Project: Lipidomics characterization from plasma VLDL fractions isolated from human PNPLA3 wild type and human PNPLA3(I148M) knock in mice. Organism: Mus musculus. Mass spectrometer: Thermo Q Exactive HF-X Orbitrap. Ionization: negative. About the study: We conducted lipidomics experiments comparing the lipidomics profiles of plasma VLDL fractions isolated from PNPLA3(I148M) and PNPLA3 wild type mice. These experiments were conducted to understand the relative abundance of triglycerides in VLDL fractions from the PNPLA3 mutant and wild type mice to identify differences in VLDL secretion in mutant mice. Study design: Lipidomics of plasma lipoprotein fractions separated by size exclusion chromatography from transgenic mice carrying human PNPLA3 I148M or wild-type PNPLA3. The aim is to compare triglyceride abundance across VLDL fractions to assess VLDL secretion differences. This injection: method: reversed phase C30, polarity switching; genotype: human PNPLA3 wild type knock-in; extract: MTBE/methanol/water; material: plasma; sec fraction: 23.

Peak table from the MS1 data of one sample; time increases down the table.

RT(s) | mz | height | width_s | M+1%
1447 | 267.0104 | 8.3e4 | 7 | -
1448 | 439.8890 | 1.3e5 | 31 | -
1448 | 331.1129 | 1.2e5 | 36 | -
1448 | 255.1095 | 7.4e4 | 9 | -
1449 | 838.9487 | 1.5e5 | 87 | -
1449 | 358.0867 | 1.2e5 | 30 | -
1449 | 385.1345 | 7.7e4 | 11 | -
1450 | 557.8342 | 1.4e5 | 12 | -
1450 | 584.9058 | 1.0e5 | 29 | -
1450 | 620.8644 | 1.0e5 | 10 | -
1451 | 514.4545 | 8.8e4 | 11 | -
1451 | 334.0264 | 8.3e4 | 10 | -
1451 | 383.1188 | 7.9e4 | 6 | -
1451 | 807.7794 | 6.8e4 | 10 | -
1452 | 348.8698 | 1.3e5 | 17 | -
1452 | 219.0983 | 1.2e5 | 10 | -
1452 | 852.9643 | 9.3e4 | 10 | -
1452 | 752.7202 | 9.2e4 | 7 | -
1452 | 486.4234 | 8.8e4 | 10 | -
1453 | 230.0412 | 1.0e5 | 15 | -
1453 | 494.9709 | 8.6e4 | 4 | -
1455 | 278.1109 | 1.4e5 | 66 | -
1455 | 262.9894 | 1.1e5 | 16 | -
1455 | 257.1255 | 9.3e4 | 40 | -
1456 | 756.9451 | 1.0e5 | 19 | -
1456 | 269.1402 | 7.9e4 | 6 | -
1456 | 246.1212 | 7.2e4 | 13 | -
1457 | 243.0603 | 1.0e5 | 95 | -
1457 | 250.9643 | 8.5e4 | 15 | -
1457 | 357.2280 | 5.9e4 | 13 | -
1458 | 236.1055 | 1.2e5 | 18 | -
1458 | 779.7484 | 1.2e5 | 15 | -
1458 | 249.1180 | 1.0e5 | 49 | -
1458 | 458.8947 | 8.2e4 | 10 | -
1459 | 221.1544 | 7.1e4 | 9 | -
1459 | 529.4728 | 6.5e4 | 8 | -
1460 | 249.0094 | 1.7e5 | 14 | -
1460 | 300.9762 | 6.1e4 | 7 | -
1460 | 333.9386 | 1.0e5 | 28 | -
1460 | 646.8573 | 9.6e4 | 5 | -
1460 | 212.9878 | 7.4e4 | 10 | -
1461 | 248.8310 | 1.2e5 | 8 | -
1461 | 736.5859 | 1.0e5 | 34 | -
1461 | 727.6013 | 7.9e4 | 6 | -
1463 | 247.0940 | 1.0e5 | 58 | -
1463 | 213.0991 | 1.0e5 | 40 | -
1463 | 229.1080 | 5.5e4 | 10 | -
1464 | 514.9220 | 7.7e4 | 17 | -
1464 | 570.5163 | 5.9e4 | 6 | -
1465 | 594.9639 | 1.4e5 | 26 | -
1466 | 719.5869 | 9.9e4 | 10 | -
1466 | 586.8380 | 9.5e4 | 7 | -
1466 | 453.1361 | 8.4e4 | 6 | -
1466 | 574.8850 | 8.0e4 | 15 | -
1466 | 229.9374 | 8.0e4 | 8 | -
1467 | 378.9186 | 1.3e5 | 21 | -
1467 | 494.8530 | 8.2e4 | 4 | -
1467 | 267.0103 | 8.2e4 | 10 | -
1467 | 542.4858 | 8.0e4 | 15 | -
1467 | 763.6052 | 7.6e4 | 9 | -
1467 | 506.8720 | 6.4e4 | 6 | -
1468 | 219.0984 | 1.0e5 | 22 | -
1468 | 375.1641 | 9.2e4 | 41 | -
1469 | 250.9807 | 1.5e5 | 141 | -
1469 | 348.8697 | 8.6e4 | 8 | -
1469 | 467.9483 | 7.8e4 | 10 | -
1470 | 586.9033 | 8.8e4 | 9 | -
1470 | 221.1543 | 8.5e4 | 14 | -
1470 | 208.0724 | 8.3e4 | 7 | -
1470 | 230.0412 | 8.2e4 | 9 | -
1470 | 341.1581 | 6.8e4 | 7 | -
1471 | 384.0838 | 1.1e5 | 24 | -
1471 | 852.9645 | 1.1e5 | 28 | -
1471 | 249.1165 | 9.7e4 | 10 | -
1471 | 276.1038 | 8.5e4 | 25 | -
1471 | 840.9459 | 8.0e4 | 12 | -
1471 | 390.8708 | 7.5e4 | 10 | -
1471 | 307.1093 | 7.0e4 | 7 | -
1472 | 485.4203 | 2.2e5 | 54 | -
1472 | 522.9110 | 1.1e5 | 12 | -
1472 | 472.9360 | 9.4e4 | 27 | -
1472 | 331.1128 | 9.0e4 | 14 | -
1472 | 584.8411 | 7.6e4 | 6 | -
1472 | 622.8615 | 7.2e4 | 12 | -
1472 | 204.9700 | 6.5e4 | 10 | -
1473 | 202.9179 | 1.1e5 | 17 | -
1473 | 570.8897 | 1.1e5 | 7 | -
1473 | 490.8586 | 1.0e5 | 11 | -
1473 | 264.9344 | 9.9e4 | 22 | -
1473 | 323.0361 | 9.2e4 | 11 | -
1473 | 314.1089 | 8.8e4 | 23 | -
1473 | 269.1401 | 8.3e4 | 18 | -
1474 | 486.4236 | 1.1e5 | 14 | -
1474 | 529.4730 | 1.0e5 | 12 | -
1474 | 279.1217 | 8.1e4 | 6 | -
1474 | 402.9856 | 7.0e4 | 9 | -
1474 | 294.1794 | 1.2e5 | 37 | -
1474 | 292.0902 | 1.0e5 | 33 | -
1475 | 374.9070 | 1.5e5 | 87 | -
1475 | 358.0868 | 1.0e5 | 19 | -
1475 | 588.8355 | 8.4e4 | 8 | -
1475 | 237.0875 | 7.2e4 | 17 | -
1476 | 511.4736 | 1.0e5 | 22 | -
1476 | 249.2138 | 9.8e4 | 6 | -
1476 | 625.5770 | 9.1e4 | 34 | -
1476 | 446.9069 | 8.3e4 | 4 | -
1477 | 551.5416 | 1.3e5 | 12 | -
1477 | 248.7301 | 1.1e5 | 31 | -
1477 | 294.9532 | 7.8e4 | 49 | -
1478 | 510.8824 | 8.9e4 | 10 | -
1478 | 227.0926 | 8.0e4 | 5 | -
1479 | 779.7498 | 9.0e4 | 10 | -
1479 | 606.8483 | 8.6e4 | 9 | -
1479 | 403.1589 | 6.6e4 | 7 | -
1480 | 224.8251 | 1.9e5 | 48 | -
1480 | 317.0968 | 1.6e5 | 100 | -
1480 | 751.7176 | 1.3e5 | 31 | -
1480 | 544.9670 | 9.2e4 | 27 | -
1480 | 696.6592 | 8.3e4 | 4 | -
1481 | 273.1206 | 1.4e5 | 83 | -
1481 | 427.1563 | 1.3e5 | 37 | -
1481 | 494.9709 | 8.8e4 | 7 | -
1481 | 399.1503 | 7.5e4 | 14 | -
1481 | 428.1014 | 1.6e5 | 34 | -
1481 | 262.1237 | 1.1e5 | 19 | -
1482 | 346.8723 | 1.4e5 | 10 | -
1482 | 384.0837 | 9.2e4 | 14 | -
1482 | 586.9038 | 9.2e4 | 8 | -
1482 | 468.4511 | 9.1e4 | 12 | -
1483 | 371.1686 | 1.1e5 | 22 | -
1483 | 713.6214 | 1.0e5 | 4 | -
1483 | 362.8760 | 9.4e4 | 43 | -
1483 | 618.8678 | 8.9e4 | 11 | -
1484 | 317.9656 | 1.2e5 | 29 | -
1484 | 292.0902 | 1.2e5 | 32 | -
1485 | 334.0268 | 7.2e4 | 6 | -
1486 | 212.9789 | 2.3e5 | 56 | -
1486 | 385.9392 | 1.1e5 | 20 | -
1486 | 482.4665 | 8.0e4 | 14 | -
1486 | 840.9459 | 7.6e4 | 8 | -
1486 | 384.1142 | 5.9e4 | 8 | -
1487 | 313.0465 | 1.4e5 | 22 | -
1487 | 737.5816 | 8.8e4 | 13 | -
1487 | 265.1479 | 7.8e4 | 10 | -
1487 | 439.8891 | 7.6e4 | 18 | -
1488 | 249.1178 | 1.2e5 | 12 | -
1488 | 565.5570 | 1.0e5 | 45 | -
1488 | 301.5257 | 8.1e4 | 4 | -
1488 | 719.5872 | 9.7e4 | 27 | -
1488 | 286.1158 | 9.6e4 | 8 | -
1488 | 247.7960 | 8.5e4 | 5 | -
1490 | 731.6229 | 1.5e5 | 52 | -
1490 | 594.9640 | 1.4e5 | 31 | -
1490 | 597.5458 | 1.2e5 | 57 | -
1490 | 250.1589 | 1.1e5 | 52 | -
1490 | 620.8647 | 1.0e5 | 34 | -
1490 | 492.8561 | 7.2e4 | 8 | -
1491 | 402.9845 | 8.7e4 | 8 | -
1491 | 644.9614 | 7.6e4 | 14 | -
1492 | 248.8296 | 1.2e5 | 53 | -
1492 | 457.1665 | 9.1e4 | 7 | -
1493 | 507.2078 | 1.8e5 | 57 | -
1493 | 267.0107 | 8.1e4 | 14 | -
1493 | 440.4196 | 7.5e4 | 13 | -
1494 | 920.9529 | 8.8e4 | 9 | -
1494 | 467.9479 | 8.0e4 | 9 | -
1494 | 586.8379 | 7.8e4 | 21 | -
1495 | 262.9895 | 1.2e5 | 25 | -
1495 | 606.8489 | 9.0e4 | 33 | -
1495 | 401.9258 | 8.4e4 | 10 | -
1495 | 219.1095 | 7.1e4 | 7 | -
1495 | 323.0360 | 6.1e4 | 6 | -
1495 | 523.5101 | 1.6e5 | 38 | -
1495 | 276.1035 | 1.2e5 | 14 | -
1495 | 625.5770 | 9.9e4 | 7 | -
1495 | 514.9218 | 8.5e4 | 15 | -
1495 | 485.1621 | 7.6e4 | 13 | -
1495 | 313.1635 | 6.5e4 | 11 | -
1496 | 224.8249 | 1.9e5 | 33 | -
1496 | 486.4236 | 8.0e4 | 11 | -
1497 | 384.9486 | 1.2e5 | 95 | -
1497 | 752.7220 | 7.7e4 | 8 | -
1497 | 471.1464 | 6.1e4 | 7 | -
1498 | 346.8721 | 2.3e5 | 15 | -
1498 | 348.8699 | 2.0e5 | 10 | -
1498 | 572.8878 | 1.1e5 | 37 | -
1498 | 551.5414 | 1.0e5 | 18 | -
1498 | 756.9458 | 9.9e4 | 33 | -
1498 | 696.6591 | 9.5e4 | 29 | -
1498 | 314.1090 | 9.5e4 | 17 | -
1498 | 264.9344 | 8.2e4 | 10 | -
1498 | 529.4715 | 6.9e4 | 11 | -
1499 | 482.9578 | 1.5e5 | 28 | -
1499 | 249.1191 | 9.1e4 | 30 | -
1499 | 231.0485 | 8.8e4 | 5 | -
1500 | 793.6302 | 1.4e5 | 29 | -
1500 | 225.8969 | 9.8e4 | 20 | -
1500 | 584.9065 | 9.3e4 | 12 | -
1501 | 458.8946 | 8.2e4 | 17 | -
1501 | 208.0725 | 7.2e4 | 4 | -
1501 | 514.4539 | 6.9e4 | 8 | -
1502 | 258.1212 | 9.6e4 | 8 | -
1502 | 557.5032 | 6.7e4 | 11 | -
1502 | 241.0945 | 1.1e5 | 45 | -
1502 | 702.5884 | 1.1e5 | 24 | -
1502 | 544.9671 | 1.0e5 | 22 | -
1502 | 300.1312 | 5.7e4 | 5 | -
1503 | 384.0833 | 1.2e5 | 11 | -
1503 | 426.9516 | 1.0e5 | 11 | -
1504 | 248.7299 | 1.3e5 | 14 | -
1504 | 236.1056 | 9.8e4 | 21 | -
1504 | 327.0926 | 8.5e4 | 16 | -
1504 | 334.9974 | 8.1e4 | 6 | -
1504 | 294.0976 | 6.0e4 | 7 | -
1505 | 247.0940 | 1.0e5 | 7 | -
1505 | 522.9110 | 8.7e4 | 12 | -
1506 | 455.4114 | 1.1e5 | 18 | -
1506 | 511.4732 | 9.5e4 | 13 | -
1507 | 250.9643 | 1.2e5 | 29 | -
1507 | 344.0910 | 1.1e5 | 48 | -
1507 | 286.1160 | 9.5e4 | 7 | -
1507 | 301.5266 | 9.1e4 | 7 | -
1507 | 492.8563 | 8.1e4 | 16 | -
1507 | 249.0232 | 7.8e4 | 6 | -
1508 | 713.6212 | 1.1e5 | 10 | -
1508 | 439.8891 | 9.7e4 | 14 | -
1508 | 744.5988 | 8.2e4 | 5 | -
1508 | 245.9890 | 5.9e4 | 15 | -
1509 | 500.9069 | 1.1e5 | 6 | -
1509 | 315.1425 | 1.1e5 | 14 | -
1509 | 230.0412 | 1.0e5 | 52 | -
1509 | 224.8268 | 1.7e5 | 33 | -
1509 | 751.7181 | 9.8e4 | 25 | -
1509 | 361.1486 | 7.2e4 | 7 | -
1510 | 570.8899 | 1.0e5 | 23 | -
1510 | 840.9457 | 9.5e4 | 9 | -
1510 | 586.9032 | 8.0e4 | 6 | -
1511 | 204.9698 | 6.5e4 | 10 | -
1513 | 208.0493 | 9.7e4 | 5 | -
1513 | 551.5413 | 8.7e4 | 4 | -
1514 | 756.9468 | 1.0e5 | 8 | -
1514 | 231.0489 | 6.6e4 | 11 | -
1515 | 244.1066 | 9.9e4 | 13 | -
1515 | 584.9060 | 8.6e4 | 7 | -
1515 | 490.9631 | 5.5e4 | 7 | -
1516 | 213.0990 | 9.3e4 | 18 | -
1516 | 327.0925 | 7.5e4 | 5 | -
1516 | 276.1039 | 7.3e4 | 6 | -
1516 | 399.1503 | 8.9e4 | 9 | -
1517 | 248.9424 | 2.5e5 | 11 | -
1517 | 249.0063 | 2.4e5 | 3 | -
1517 | 314.1089 | 1.3e5 | 5 | -
1517 | 467.9482 | 1.0e5 | 8 | -
1517 | 249.0235 | 9.4e4 | 37 | -
1517 | 724.6896 | 7.6e4 | 9 | -
1518 | 253.0889 | 1.7e5 | 8 | -
1518 | 485.1616 | 8.5e4 | 5 | -
1518 | 301.5262 | 7.3e4 | 19 | -
1518 | 300.1317 | 7.2e4 | 10 | -
1518 | 421.9428 | 7.1e4 | 8 | -
1519 | 278.1110 | 1.4e5 | 10 | -
1519 | 304.1267 | 1.2e5 | 35 | -
1519 | 219.1095 | 9.8e4 | 10 | -
1519 | 469.1674 | 8.7e4 | 8 | -
1519 | 257.1256 | 8.6e4 | 10 | -
1520 | 397.1460 | 2.1e5 | 7 | -
1520 | 311.0979 | 1.8e5 | 6 | -
1520 | 200.9191 | 1.4e5 | 12 | -
1520 | 246.1211 | 1.1e5 | 11 | -
1520 | 381.1511 | 1.1e5 | 14 | -
1520 | 213.0491 | 1.1e5 | 6 | -
1520 | 498.7849 | 1.0e5 | 7 | -
1520 | 227.1150 | 9.9e4 | 8 | -
1520 | 245.1254 | 9.7e4 | 7 | -
1520 | 345.1034 | 9.7e4 | 9 | -
1520 | 268.9077 | 7.4e4 | 7 | -
1521 | 299.1478 | 2.4e5 | 8 | -
1521 | 385.1849 | 1.8e5 | 6 | -
1521 | 258.1211 | 1.8e5 | 9 | -
1521 | 724.8739 | 1.7e5 | 7 | -
1521 | 792.8613 | 1.6e5 | 5 | -
1521 | 411.1615 | 1.6e5 | 10 | -
1521 | 385.1466 | 1.6e5 | 7 | -
1521 | 315.1426 | 1.5e5 | 10 | -
1521 | 345.1534 | 1.1e5 | 8 | -
1521 | 385.9393 | 1.0e5 | 16 | -
1521 | 287.1478 | 9.7e4 | 10 | -
1521 | 604.8728 | 9.6e4 | 4 | -
1521 | 276.1313 | 9.1e4 | 4 | -
1521 | 349.1401 | 8.7e4 | 9 | -
1521 | 402.8851 | 8.3e4 | 9 | -
1521 | 255.1097 | 7.9e4 | 13 | -
1521 | 315.0826 | 7.6e4 | 7 | -
1521 | 270.1210 | 7.5e4 | 9 | -
1521 | 229.1307 | 7.5e4 | 6 | -
1521 | 343.1358 | 6.4e4 | 4 | -
1521 | 357.1901 | 5.8e4 | 6 | -
1521 | 372.1639 | 5.7e4 | 4 | -
1522 | 347.1689 | 2.3e5 | 6 | -
1522 | 656.8864 | 2.3e5 | 7 | -
1522 | 332.9223 | 2.1e5 | 4 | -
1522 | 371.1688 | 2.1e5 | 7 | -
1522 | 357.1531 | 2.0e5 | 8 | -
1522 | 400.9097 | 2.0e5 | 5 | -
1522 | 339.1790 | 1.7e5 | 4 | -
1522 | 439.1563 | 1.6e5 | 5 | -
1522 | 536.8853 | 1.6e5 | 4 | -
1522 | 386.1798 | 1.5e5 | 5 | -
1522 | 363.0038 | 1.4e5 | 4 | -
1522 | 379.1504 | 1.3e5 | 10 | -
1522 | 373.1845 | 1.3e5 | 5 | -
1522 | 416.1904 | 1.2e5 | 5 | -
1522 | 401.1413 | 1.2e5 | 7 | -
1522 | 321.1320 | 1.2e5 | 4 | -
1522 | 566.9037 | 1.2e5 | 4 | -
1522 | 427.2062 | 1.1e5 | 6 | -
1522 | 435.8947 | 1.0e5 | 11 | -
1522 | 286.1165 | 1.0e5 | 6 | -
1522 | 399.9602 | 1.0e5 | 14 | -
1522 | 301.1633 | 9.6e4 | 5 | -
1522 | 425.1411 | 9.6e4 | 12 | -
1522 | 369.1897 | 9.2e4 | 5 | -
1522 | 413.1412 | 8.9e4 | 8 | -
1522 | 398.1794 | 7.9e4 | 5 | -
1522 | 437.1905 | 6.8e4 | 7 | -
1523 | 386.1300 | 2.5e5 | 8 | -
1523 | 446.9062 | 2.4e5 | 5 | -
1523 | 341.1582 | 2.2e5 | 7 | -
1523 | 264.9345 | 2.2e5 | 7 | -
1523 | 367.9071 | 2.1e5 | 10 | -
1523 | 514.8935 | 1.9e5 | 6 | -
1523 | 327.1428 | 1.9e5 | 6 | -
1523 | 369.1534 | 1.9e5 | 6 | -
1523 | 272.1369 | 1.9e5 | 7 | -
1523 | 333.1534 | 1.8e5 | 7 | -
1523 | 468.8972 | 1.8e5 | 4 | -
1523 | 439.8891 | 1.7e5 | 11 | -
1523 | 356.1195 | 1.5e5 | 9 | -
1523 | 295.0161 | 1.5e5 | 6 | -
1523 | 441.1716 | 1.4e5 | 7 | -
1523 | 383.1688 | 1.4e5 | 7 | -
1523 | 318.1420 | 1.3e5 | 10 | -
1523 | 259.1050 | 1.3e5 | 10 | -
1523 | 361.1846 | 1.3e5 | 8 | -
1523 | 325.1634 | 1.3e5 | 5 | -
1523 | 266.9103 | 1.2e5 | 18 | -
1523 | 507.8766 | 1.2e5 | 10 | -
1523 | 473.2118 | 1.1e5 | 4 | -
1523 | 273.0848 | 1.1e5 | 9 | -
1523 | 336.9421 | 1.1e5 | 4 | -
1523 | 411.2112 | 1.1e5 | 4 | -
1523 | 311.1479 | 1.0e5 | 6 | -
1523 | 439.2063 | 1.0e5 | 8 | -
1523 | 373.1477 | 1.0e5 | 7 | -
1523 | 401.1790 | 1.0e5 | 4 | -
1523 | 475.8088 | 1.0e5 | 8 | -
1523 | 443.2016 | 9.8e4 | 7 | -
1523 | 296.9509 | 9.4e4 | 5 | -
1523 | 316.1266 | 8.9e4 | 5 | -
1523 | 634.8908 | 8.3e4 | 4 | -
1523 | 301.1524 | 8.1e4 | 3 | -
1523 | 285.9674 | 7.9e4 | 7 | -
1523 | 650.8687 | 6.6e4 | 6 | -
1523 | 303.1317 | 6.2e4 | 10 | -
1523 | 453.2221 | 5.5e4 | 4 | -
1523 | 249.0018 | 2.0e5 | 5 | -
1523 | 296.1353 | 1.7e5 | 4 | -
1523 | 344.1192 | 1.6e5 | 8 | -
1523 | 229.9160 | 1.6e5 | 11 | -
1523 | 387.1643 | 1.5e5 | 11 | -
1523 | 457.2173 | 1.5e5 | 6 | -
1523 | 260.9164 | 1.4e5 | 5 | -
1523 | 498.9163 | 1.1e5 | 4 | -
1523 | 441.2223 | 1.1e5 | 4 | -
1523 | 355.1742 | 1.0e5 | 7 | -
1523 | 334.8978 | 9.7e4 | 9 | -
1523 | 471.2324 | 8.6e4 | 5 | -
1523 | 328.9043 | 8.0e4 | 5 | -
1523 | 582.8814 | 7.9e4 | 4 | -
1523 | 315.1790 | 6.9e4 | 7 | -
1523 | 349.8750 | 6.8e4 | 4 | -
1524 | 429.1723 | 1.5e5 | 9 | -
1524 | 441.1358 | 1.2e5 | 8 | -
1524 | 236.1140 | 8.8e4 | 4 | -
1524 | 455.2020 | 7.6e4 | 7 | -
1524 | 285.9091 | 7.5e4 | 22 | -
1524 | 208.0725 | 7.5e4 | 55 | -
1524 | 356.9247 | 6.1e4 | 4 | -
1525 | 276.9735 | 1.4e5 | 4 | -
1525 | 245.0891 | 1.2e5 | 6 | -
1525 | 295.9553 | 9.6e4 | 7 | -
1526 | 272.9595 | 1.9e5 | 4 | 26
1526 | 288.9368 | 1.8e5 | 6 | -
1526 | 202.9179 | 1.1e5 | 26 | -
1527 | 248.9450 | 1.8e5 | 15 | -
1527 | 403.0933 | 6.6e4 | 6 | -
1528 | 248.9931 | 2.5e5 | 20 | -
1528 | 352.8542 | 1.5e5 | 10 | -
1528 | 247.9833 | 9.7e4 | 12 | -
1528 | 301.8890 | 9.3e4 | 15 | -
